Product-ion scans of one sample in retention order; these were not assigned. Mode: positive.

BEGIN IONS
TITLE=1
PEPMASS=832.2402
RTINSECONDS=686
221.0881 12
225.0445 14
239.0933 24
240.0989 8
241.0948 4
281.0506 13
282.0457 4
285.0114 14
299.0622 49
300.0645 18
301.0543 7
341.0175 7
344.9821 4
355.0694 100
356.0670 29
357.0651 15
358.0718 6
359.0290 19
373.0807 8
374.0802 6
400.9828 6
415.0358 28
416.0397 10
418.9949 6
429.0879 15
431.0896 4
489.0518 6
END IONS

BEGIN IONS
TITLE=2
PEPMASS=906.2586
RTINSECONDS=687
221.0933 16
221.1911 11
225.0438 21
227.0414 18
239.0975 34
281.0524 11
285.0084 12
295.1050 16
299.0624 72
300.0664 16
313.1054 10
325.1906 12
327.9745 10
341.0121 10
342.0161 24
355.0716 100
356.0780 26
357.0717 44
358.0707 12
359.0302 41
360.0355 11
374.0775 16
400.9889 10
406.1464 14
408.1706 11
415.0266 16
429.0903 64
430.0979 35
431.0864 10
475.0114 11
476.0023 11
491.0411 10
496.9680 10
508.1544 10
534.9724 10
577.1348 11
END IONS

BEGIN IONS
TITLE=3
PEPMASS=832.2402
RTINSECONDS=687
221.0840 10
225.0429 14
239.0954 33
240.0956 14
241.0928 6
266.9979 8
281.0516 17
285.0110 12
299.0617 55
300.0612 14
326.9664 5
341.0168 6
355.0701 100
356.0690 34
357.0695 13
359.0301 22
360.0274 8
361.0241 8
373.0776 12
400.9875 7
401.9869 4
415.0342 32
416.0325 12
417.0381 9
418.9955 6
429.0869 14
430.0852 4
431.0896 5
489.0560 4
END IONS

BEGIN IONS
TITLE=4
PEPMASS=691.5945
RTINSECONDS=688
251.1833 6
263.2347 7
279.2547 11
310.2744 7
312.1720 8
333.2983 7
359.3015 8
374.2640 8
377.3286 18
378.3117 6
381.3275 14
382.2958 7
392.2909 9
395.3243 14
396.3495 15
411.0043 7
411.3529 10
471.3237 6
545.0313 6
547.4877 10
561.4927 8
564.4685 7
573.4808 10
574.4868 14
575.5018 11
576.5583 6
579.3995 8
620.4046 7
631.4853 7
687.5684 16
688.4683 7
688.5717 100
689.4507 6
689.5539 23
689.6743 9
691.5983 9
END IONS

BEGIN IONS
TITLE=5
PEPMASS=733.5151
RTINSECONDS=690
238.1652 7
245.1838 6
256.0684 7
279.2643 9
307.2532 10
341.1754 11
419.4228 6
453.1460 5
464.2675 6
465.1690 7
489.3091 5
528.3154 6
533.3130 7
561.4112 5
563.5078 6
591.5424 20
592.5233 10
593.3668 5
601.5137 5
614.5630 5
615.5839 9
673.6325 8
675.4474 9
705.5244 8
707.8928 10
717.4969 6
718.5037 5
719.5135 7
719.5617 5
720.5129 20
729.4809 41
730.4883 38
730.5611 10
731.4822 10
731.5969 10
733.5179 100
END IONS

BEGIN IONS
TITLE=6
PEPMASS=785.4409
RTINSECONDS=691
174.0727 14
195.0081 19
198.9556 9
248.8782 6
274.2240 8
295.2457 10
307.2630 8
345.2780 8
421.1181 10
442.3646 9
445.2372 5
453.2132 8
495.2715 9
535.4607 9
542.0825 5
588.3472 7
591.5323 7
600.1987 8
612.5119 6
613.5396 6
635.4773 7
636.4709 9
637.4420 7
638.4388 6
669.4378 9
701.5889 6
705.5129 5
727.4814 100
728.4820 76
729.5034 8
739.4119 5
771.5504 7
782.5389 6
783.5239 7
783.5751 7
783.8731 11
END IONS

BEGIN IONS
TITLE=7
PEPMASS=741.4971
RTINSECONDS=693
189.1660 8
194.9987 8
197.0196 8
197.0835 6
256.2341 9
261.0034 8
310.3134 11
323.1498 8
374.2542 11
387.2090 7
427.0026 8
454.2271 7
469.3590 10
494.4887 8
495.2620 7
540.4019 10
597.3346 9
603.5381 8
615.4982 6
616.5045 6
630.5107 7
656.5331 10
659.4517 12
677.6538 8
700.0245 8
707.5416 10
709.5318 9
709.5887 9
710.5671 8
721.5339 18
722.9996 6
738.5082 11
739.4855 11
739.6298 7
739.9631 7
741.4999 100
END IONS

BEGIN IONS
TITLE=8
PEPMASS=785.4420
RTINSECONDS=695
195.0069 36
197.1169 11
199.9786 12
239.1637 14
348.1711 10
439.2009 12
447.2979 18
485.2728 12
543.2562 8
543.5145 8
581.3932 13
603.3493 11
616.5649 7
619.4108 13
620.4434 10
632.4136 9
669.5483 10
673.2981 8
706.4901 15
727.4123 16
727.4905 100
728.4750 96
728.5194 24
729.4717 9
730.4899 11
730.8726 10
740.3952 11
741.4453 12
747.4845 15
749.4849 11
782.5765 9
782.6832 6
783.1806 17
783.5408 18
783.5941 14
783.6775 8
END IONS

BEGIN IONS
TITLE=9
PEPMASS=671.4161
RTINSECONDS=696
236.2065 14
238.2471 13
239.1357 8
332.3379 13
336.2992 10
337.1258 10
349.2322 10
352.0065 9
354.3194 11
368.2778 10
369.2986 10
370.3181 13
371.3119 14
412.3560 7
457.2345 9
504.5033 18
522.9423 16
524.3223 18
525.3162 9
545.0115 11
551.5007 10
554.5975 12
561.4708 12
562.4921 7
606.2614 8
611.5511 11
615.5798 41
616.5799 26
617.5811 19
651.4636 12
656.8961 9
657.5422 10
668.5319 13
668.6039 19
668.7913 17
671.4227 100
END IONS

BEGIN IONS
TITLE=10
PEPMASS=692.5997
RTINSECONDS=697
235.2041 13
263.2321 9
264.2366 8
333.3057 9
341.3547 100
359.3069 8
363.3006 19
377.3116 43
378.3136 35
380.3153 13
395.3300 35
397.3523 10
399.2150 8
399.3248 14
403.2213 11
406.2979 9
411.3609 11
424.4132 9
435.3181 8
439.2477 8
454.4330 12
524.3455 15
559.8766 13
575.4897 11
597.4951 9
632.5331 12
633.4279 14
633.5344 9
671.5430 10
672.5366 9
688.5659 16
689.4370 9
689.5657 33
690.5511 8
690.5895 11
690.6707 12
END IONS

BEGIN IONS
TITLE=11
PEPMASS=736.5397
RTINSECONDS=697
307.2042 8
309.2882 14
309.3180 8
310.2749 9
325.1605 10
327.0676 10
327.2920 9
335.1956 10
347.1679 10
360.3261 8
453.2169 13
517.0406 9
517.3389 9
563.4949 9
575.4894 14
579.3539 17
580.3636 11
593.3604 13
593.4061 10
593.5305 8
594.3777 9
598.5734 8
621.5416 8
622.4378 8
643.4178 9
648.5887 11
679.3984 12
699.3789 8
719.5114 100
720.5154 33
721.5155 11
724.2274 8
733.4319 12
733.6013 11
734.4337 9
734.5372 8
END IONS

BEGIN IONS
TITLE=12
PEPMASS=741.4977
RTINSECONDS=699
213.1707 4
255.0835 6
307.2626 3
316.1940 4
332.2594 8
343.2239 3
439.2035 7
459.2390 7
515.3359 8
538.1746 5
547.3383 5
548.4848 4
549.5088 5
555.3542 4
555.5204 3
567.4095 4
579.3618 4
594.3828 7
601.3430 3
603.5328 5
641.4422 3
697.4797 5
709.5217 7
709.6020 4
720.5124 9
720.6819 8
721.5212 8
726.6450 4
738.6863 4
739.4803 12
739.6481 4
741.5010 100
END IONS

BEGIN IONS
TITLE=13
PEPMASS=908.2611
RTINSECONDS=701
207.0318 17
221.0805 29
225.0416 44
239.0938 50
241.0920 21
268.9786 12
281.0494 15
284.0441 12
285.0087 34
299.0619 54
299.1958 15
301.0673 12
317.0639 12
345.9765 16
350.0051 13
355.0681 100
356.0681 51
357.0656 15
359.0280 68
360.0318 45
361.0372 22
373.0889 12
400.9931 18
415.0410 28
416.0314 16
429.0901 67
430.0862 27
431.0877 75
432.0758 13
433.0877 12
475.0050 17
489.0634 21
490.0517 28
491.0617 19
816.4681 14
868.4091 12
END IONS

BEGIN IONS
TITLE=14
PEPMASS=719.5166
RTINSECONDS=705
195.0057 8
215.1484 12
262.2621 7
288.1960 8
325.1065 9
327.0849 17
327.2558 8
328.0814 9
339.1470 7
362.7245 9
413.2092 6
453.2270 35
454.2182 8
458.2963 7
463.2153 9
464.2386 7
468.2405 7
473.2354 7
478.2332 7
579.3623 74
580.3682 21
593.3763 21
594.4725 8
603.5347 25
627.9496 9
678.6042 8
699.5751 8
703.6358 7
705.4996 100
706.5148 27
716.5699 7
717.0374 7
717.4399 19
717.5789 24
717.7488 7
719.5117 45
END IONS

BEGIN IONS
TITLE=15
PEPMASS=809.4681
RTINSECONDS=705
198.9760 11
206.1166 12
251.0511 11
432.1457 6
458.1507 12
483.0009 14
495.4322 9
505.4665 10
523.3613 6
546.4283 6
625.5671 7
633.0950 8
652.1039 5
665.4404 6
671.5751 7
676.5229 9
679.4229 6
684.4354 8
724.6216 7
741.4996 9
742.5090 8
742.6545 5
743.5763 6
765.0616 11
774.5333 5
775.4545 6
781.5540 5
806.4987 6
806.6401 5
807.6248 5
809.4587 100
END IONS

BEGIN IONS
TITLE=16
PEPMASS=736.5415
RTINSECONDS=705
185.1315 5
327.0734 6
369.3545 5
445.4064 5
453.2233 18
454.2244 5
467.2311 16
579.3607 17
580.3626 7
593.3782 31
593.5492 10
594.3785 22
595.3792 7
615.4934 5
718.4984 5
719.5184 100
720.5179 26
721.5281 12
732.5237 6
END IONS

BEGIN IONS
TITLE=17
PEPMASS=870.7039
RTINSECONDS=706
307.2644 85
308.1072 7
308.2713 19
309.1695 7
309.2045 14
309.2770 100
310.1790 11
310.2829 18
467.0607 15
479.3654 12
495.4239 19
550.1990 12
592.2661 12
595.2946 15
604.6055 10
640.4041 7
669.6096 9
683.4438 11
689.3762 10
701.5849 14
737.2316 11
741.5119 15
742.4918 21
749.5259 12
756.4712 12
792.0490 6
809.4500 12
810.4719 16
812.0067 8
812.4148 16
867.0006 10
867.6388 11
867.6845 12
868.0723 18
868.5746 7
868.8080 7
END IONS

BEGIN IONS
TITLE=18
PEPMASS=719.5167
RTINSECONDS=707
204.0930 8
211.0733 10
327.0706 22
360.0262 10
419.2083 10
429.3234 15
451.2190 14
453.2151 38
454.2263 33
454.2680 8
457.2560 9
463.2186 7
467.2270 11
476.2185 10
557.4458 13
563.4079 11
579.3658 63
579.5951 11
580.3578 10
581.3539 8
593.3801 37
594.3797 28
595.3768 11
602.3275 8
603.5129 10
604.4915 17
604.5464 9
606.5097 8
636.7028 10
705.4968 100
706.5037 23
716.6049 14
716.7098 9
717.5099 8
717.5792 24
719.5109 41
END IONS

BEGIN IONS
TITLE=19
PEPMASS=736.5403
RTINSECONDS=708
219.9966 5
267.2627 4
279.2321 6
288.9791 5
325.3126 6
327.0712 10
334.2935 6
364.3542 7
367.2013 5
368.3571 6
371.2401 5
398.3872 5
429.2002 5
453.2088 7
454.2918 7
462.3086 5
467.2298 28
468.2411 5
553.3463 8
555.0107 4
573.3517 5
579.3626 42
580.3682 4
591.5220 6
592.5283 6
593.3748 41
594.3702 23
603.5028 4
625.0408 4
674.4486 5
719.5113 100
720.5170 63
721.5168 20
732.6066 6
733.5249 5
736.5296 5
END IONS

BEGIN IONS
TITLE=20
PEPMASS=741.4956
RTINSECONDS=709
181.9938 1
195.0010 3
203.1061 2
205.0833 1
223.0990 2
284.2395 1
299.1938 1
351.3259 2
368.3238 1
372.2771 1
395.3834 1
441.2331 2
551.3674 1
573.5043 1
577.3302 1
586.4890 1
594.3754 2
595.3784 1
596.3601 2
599.5884 4
603.5298 1
683.5321 1
684.6285 2
685.4379 1
685.5064 2
693.7204 1
703.0331 1
709.5525 5
720.5101 6
721.5205 2
738.5322 1
738.6304 1
738.6674 1
739.4810 2
739.5616 3
741.4932 100
END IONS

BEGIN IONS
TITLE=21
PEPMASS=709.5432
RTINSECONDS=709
182.0525 9
189.0277 8
191.1427 10
199.1474 7
227.1965 6
229.1015 6
239.2001 9
249.9114 5
304.3126 10
327.0738 8
340.3241 8
393.3498 7
425.0318 6
453.3588 7
454.2191 7
490.2791 10
495.2589 8
551.4786 6
571.5005 7
574.3996 7
580.3564 9
583.3680 8
589.5239 14
597.4996 6
599.5150 6
637.4360 6
667.5875 8
705.5226 8
705.7010 8
706.1659 6
706.4442 16
707.1650 12
707.3821 12
707.5114 7
707.6185 7
709.5435 100
END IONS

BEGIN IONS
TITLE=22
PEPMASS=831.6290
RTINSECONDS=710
223.0974 7
285.0948 17
285.1929 7
288.1972 5
302.9679 9
307.2807 9
310.2743 7
311.2866 6
351.2976 6
355.0606 4
359.0227 5
466.4518 9
474.0201 3
516.3337 5
532.9949 5
648.3437 5
660.4540 6
666.5040 6
672.4075 4
681.5060 5
687.5671 5
703.4881 5
705.4973 8
720.3618 7
727.4136 4
747.9936 3
759.4130 5
762.8943 5
766.5410 4
771.5733 7
795.6013 6
824.0837 5
827.4818 6
828.6129 6
829.1472 4
831.6262 100
END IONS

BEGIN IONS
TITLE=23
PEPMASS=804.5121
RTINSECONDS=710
256.1438 12
283.2599 11
307.2934 8
311.2933 12
335.2240 10
352.3030 11
376.3694 10
397.0811 10
414.2370 10
453.2019 8
479.2332 8
522.9996 14
557.2736 26
558.2913 24
567.4722 6
579.3657 5
583.2929 8
605.3954 9
663.3549 8
665.4740 8
667.4286 8
683.4161 100
684.4222 26
684.7815 10
685.4172 5
709.4394 12
710.4407 12
720.5439 7
743.5667 18
744.5392 7
787.4913 21
788.4896 44
788.5472 7
801.5168 9
802.5179 8
802.8844 8
END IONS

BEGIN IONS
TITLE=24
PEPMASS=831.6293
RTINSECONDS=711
271.1101 4
300.0663 4
308.8542 3
310.2807 4
311.2939 5
337.1086 3
356.0641 4
357.1649 5
429.0975 3
505.0432 3
505.5588 3
513.3920 3
537.3766 4
563.3882 2
599.2655 3
625.0197 2
649.4059 2
665.5932 3
708.5214 3
709.4378 5
709.5501 3
719.5215 5
719.7992 2
722.4916 2
725.2792 3
773.5013 2
773.6393 3
776.5240 2
797.5583 3
798.8123 3
813.4290 4
825.6065 2
828.7042 2
829.4625 4
831.6279 100
END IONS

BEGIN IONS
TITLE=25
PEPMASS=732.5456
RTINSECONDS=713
183.0948 9
223.0822 10
225.0885 9
235.1074 11
252.1140 10
284.2667 8
287.1344 6
309.9993 7
313.2759 9
327.1053 10
453.2148 20
457.2648 6
465.2755 7
467.2331 11
468.2469 7
489.2578 9
551.5012 10
579.3662 20
591.5342 15
593.3793 23
601.4448 6
615.4941 8
616.5160 11
629.5338 7
663.1385 8
670.5248 9
719.5169 100
720.5441 10
728.4904 13
728.5907 7
728.9869 15
729.4946 7
729.5834 12
729.6413 13
730.5082 6
730.6166 8
END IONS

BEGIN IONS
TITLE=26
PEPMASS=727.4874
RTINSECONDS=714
179.0557 6
194.0821 12
195.0670 10
200.0669 13
225.0441 7
237.0776 10
285.1467 8
299.2644 6
307.1877 15
316.1919 10
331.0359 10
342.1990 6
430.9794 14
499.2987 7
581.3696 11
599.3367 8
603.4139 8
612.5071 8
626.5022 6
646.4017 8
648.4808 9
656.4888 7
659.4619 7
681.4494 9
683.4462 6
685.4460 6
686.4332 9
695.5256 6
697.7186 7
706.4883 10
706.8076 9
724.5123 7
724.6811 7
725.4554 9
725.6010 8
727.4848 100
END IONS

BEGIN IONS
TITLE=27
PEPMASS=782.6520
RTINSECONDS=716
177.1588 13
198.9786 31
221.1049 22
252.0426 13
254.0652 16
307.2653 82
309.2767 100
310.2805 30
311.2921 17
323.2990 23
347.2931 12
438.2959 20
473.2662 16
504.3045 12
505.3402 15
545.3699 12
564.3511 13
583.4018 15
593.3934 13
620.6267 13
654.3868 15
660.5792 14
686.6765 14
720.4596 16
720.5184 28
721.5292 17
722.5209 15
725.3090 12
727.4524 14
741.4926 28
748.5410 13
752.0547 12
779.4962 32
780.4973 22
780.5316 20
782.6552 19
END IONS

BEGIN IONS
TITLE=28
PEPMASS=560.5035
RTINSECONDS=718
255.0557 12
275.0512 17
282.2708 36
300.2858 12
306.2965 8
308.3010 11
318.9334 12
329.3243 13
435.2213 14
553.2249 9
553.3195 6
557.5842 9
558.5142 13
558.5878 14
560.5103 100
END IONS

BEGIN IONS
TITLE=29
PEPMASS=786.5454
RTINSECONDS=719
201.1598 15
203.1811 24
231.2084 17
254.0488 100
255.0521 40
256.0514 35
274.1013 20
292.0869 17
297.2769 20
310.1082 22
310.2886 17
323.2960 19
325.3063 15
379.1678 17
429.2614 17
468.9919 21
496.2728 15
497.2195 20
509.3784 18
514.3191 16
515.2940 18
528.3035 15
533.3272 18
568.3393 15
583.3664 19
635.3371 23
650.4360 21
650.9741 18
720.6193 18
721.4105 16
731.4586 17
741.5024 27
783.5923 23
784.1750 15
784.5465 29
786.5441 88
END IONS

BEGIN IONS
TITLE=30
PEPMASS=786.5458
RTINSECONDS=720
194.9991 32
213.1125 17
238.0838 15
254.0495 100
255.0548 31
255.1677 18
261.1623 17
298.2196 25
307.2637 16
322.2603 32
424.3739 15
448.2208 14
472.2440 16
496.2522 14
510.2975 17
514.3640 28
533.2151 19
563.4998 19
594.3779 17
611.5044 15
612.5082 20
728.5301 17
741.4349 14
741.4995 15
742.5006 20
743.4977 19
754.4478 24
768.5584 14
782.5472 16
783.2074 18
783.5212 15
783.8684 36
784.2341 32
784.5055 18
784.6396 17
786.5532 31
END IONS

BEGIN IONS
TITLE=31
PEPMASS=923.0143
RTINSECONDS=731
299.9743 2
325.2753 4
327.2122 3
330.9909 2
345.1679 4
349.0075 8
350.0134 3
360.0862 3
385.2288 4
519.1086 3
520.2720 4
575.5107 4
577.5193 3
589.5162 3
591.5524 2
599.2305 9
600.2460 4
658.6852 3
666.6297 8
667.6354 7
711.5242 3
720.4586 3
781.4808 3
840.7994 4
854.4636 3
861.5042 2
863.3241 2
909.5074 3
910.9226 3
919.4686 6
919.6369 3
921.2357 3
921.4336 2
923.0135 100
END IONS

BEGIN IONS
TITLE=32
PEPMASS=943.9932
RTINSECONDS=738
214.9141 7
232.9351 14
246.8566 7
250.9345 7
320.1400 6
322.9406 6
325.2021 6
362.8983 6
474.8466 6
481.1400 7
508.8228 7
586.9863 9
587.0339 6
597.1821 11
598.1854 9
638.3320 7
650.5540 7
653.2936 6
677.7202 6
684.9239 6
703.0883 6
713.9305 7
719.4355 7
723.5877 6
748.7559 8
758.4227 9
765.2191 7
768.6302 9
772.0101 10
776.5343 8
786.4767 6
788.2515 9
850.0675 9
852.0087 7
908.1170 13
943.9919 100
END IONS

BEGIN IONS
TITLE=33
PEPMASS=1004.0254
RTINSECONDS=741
230.8979 9
253.9131 9
268.9493 10
278.9038 11
279.2601 7
279.9416 17
307.0354 13
350.8716 9
354.9051 14
361.8197 9
424.7405 17
444.9519 10
510.5102 11
534.1851 8
536.2268 9
591.5264 8
624.0185 10
626.8068 8
663.7152 9
686.4968 13
718.6794 14
740.6375 9
740.6858 12
750.9333 7
760.6833 16
781.7017 10
791.4995 12
797.5827 8
853.5486 9
923.0101 9
943.9937 100
944.2552 11
944.9765 15
946.0048 8
958.4691 12
960.9798 7
END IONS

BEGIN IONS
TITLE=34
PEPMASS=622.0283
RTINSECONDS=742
210.8302 8
246.8728 11
251.0230 8
269.9287 5
269.9957 8
277.7557 4
290.7903 9
352.9463 6
395.9693 5
398.8506 11
410.0822 5
413.9742 4
414.9875 10
421.7792 5
443.3126 8
443.7425 9
475.0262 16
477.9929 7
483.3882 9
486.0192 6
500.6558 7
505.0889 8
511.0463 7
511.3068 16
526.2056 7
536.1422 9
536.6750 11
537.1744 10
540.0055 10
542.6509 11
552.6971 10
558.0335 9
562.7547 10
566.6450 12
569.7204 7
622.0258 100
END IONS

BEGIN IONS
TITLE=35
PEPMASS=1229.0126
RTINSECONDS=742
217.8795 13
235.8999 7
249.9085 6
282.8829 14
291.9329 12
295.9153 8
298.9119 12
309.1261 12
355.9048 6
358.9538 6
406.8765 15
475.3263 8
510.5168 11
572.8926 7
578.7631 5
763.2896 12
793.5778 4
836.4568 9
850.3690 9
920.1161 5
921.9155 5
923.3755 4
926.8878 5
994.3241 4
1001.0655 10
1025.5955 14
1029.8931 7
1033.9156 10
1039.9950 8
1047.9447 5
1085.4034 7
1093.5942 9
1124.6227 5
1204.0315 6
1211.5356 6
1229.0078 100
END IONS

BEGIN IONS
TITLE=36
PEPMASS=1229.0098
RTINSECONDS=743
220.9036 11
230.8835 6
250.9527 9
274.9493 9
322.8889 15
364.1284 5
411.3178 7
417.0142 18
443.0419 11
474.8349 16
505.0095 12
612.6671 8
633.8202 10
755.3583 7
825.3044 9
843.9088 7
903.1653 17
943.9754 8
944.9886 9
960.8082 17
967.8767 17
967.9297 27
989.5215 6
1013.2927 10
1014.6895 6
1047.9232 10
1053.2628 10
1086.5577 6
1101.1923 11
1152.5371 11
1160.9938 11
1169.7415 13
1199.7340 6
1219.2201 9
1229.0120 100
END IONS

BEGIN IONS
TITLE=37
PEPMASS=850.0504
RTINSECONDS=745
210.9625 7
288.8844 4
309.1853 13
321.0158 9
392.0595 6
511.1068 8
535.7753 9
553.8560 7
574.7858 7
576.6732 5
592.7156 11
598.2132 7
622.2418 11
623.0083 5
633.6638 9
644.1321 5
658.6313 11
675.9823 8
687.0405 6
696.4615 10
714.7978 11
735.8779 6
739.5764 10
770.1296 11
804.9131 10
807.9935 100
809.0143 18
809.1035 8
810.0087 9
810.9936 10
END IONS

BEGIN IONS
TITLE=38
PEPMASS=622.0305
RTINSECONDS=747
195.9956 6
256.9328 10
275.0262 7
277.8929 7
288.7999 6
319.8223 11
329.9574 4
345.2102 6
356.9589 6
360.9162 6
365.1271 9
385.2633 7
395.4882 9
407.7700 8
414.8696 5
415.9763 4
418.7724 7
425.7776 5
461.9195 5
464.7324 7
477.9818 12
482.9384 3
504.8484 11
540.0004 18
541.8059 7
544.4122 7
551.7025 6
557.7511 7
558.0161 13
570.1014 3
582.1920 3
598.6730 5
622.0287 100
END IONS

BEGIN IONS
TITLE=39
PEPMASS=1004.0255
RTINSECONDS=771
412.7422 8
418.8834 11
530.8893 7
594.6589 11
638.1628 8
650.7894 6
676.5861 7
726.7520 11
764.7252 9
768.6582 6
769.7647 6
775.5967 5
795.6554 16
806.8807 5
844.0120 10
886.4926 8
922.0196 10
932.9581 8
943.9908 100
944.9800 25
947.0196 10
END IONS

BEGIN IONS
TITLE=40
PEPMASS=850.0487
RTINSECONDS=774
329.9351 10
337.9170 6
377.1245 5
462.9296 6
475.8904 9
504.7689 6
552.2314 8
556.8741 7
573.7479 6
595.6248 7
621.8582 8
633.6005 4
639.1966 9
666.8419 9
676.9697 5
683.6943 6
686.6172 8
707.9808 5
732.9297 7
807.9959 100
808.1487 6
808.5325 9
808.9966 34
811.3412 7
END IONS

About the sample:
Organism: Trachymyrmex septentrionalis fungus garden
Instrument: maXis
Extract: dichloromethane/methanol
Material: fungus garden
Method: C18 reversed phase, ESI, maXis Q-TOF
Title: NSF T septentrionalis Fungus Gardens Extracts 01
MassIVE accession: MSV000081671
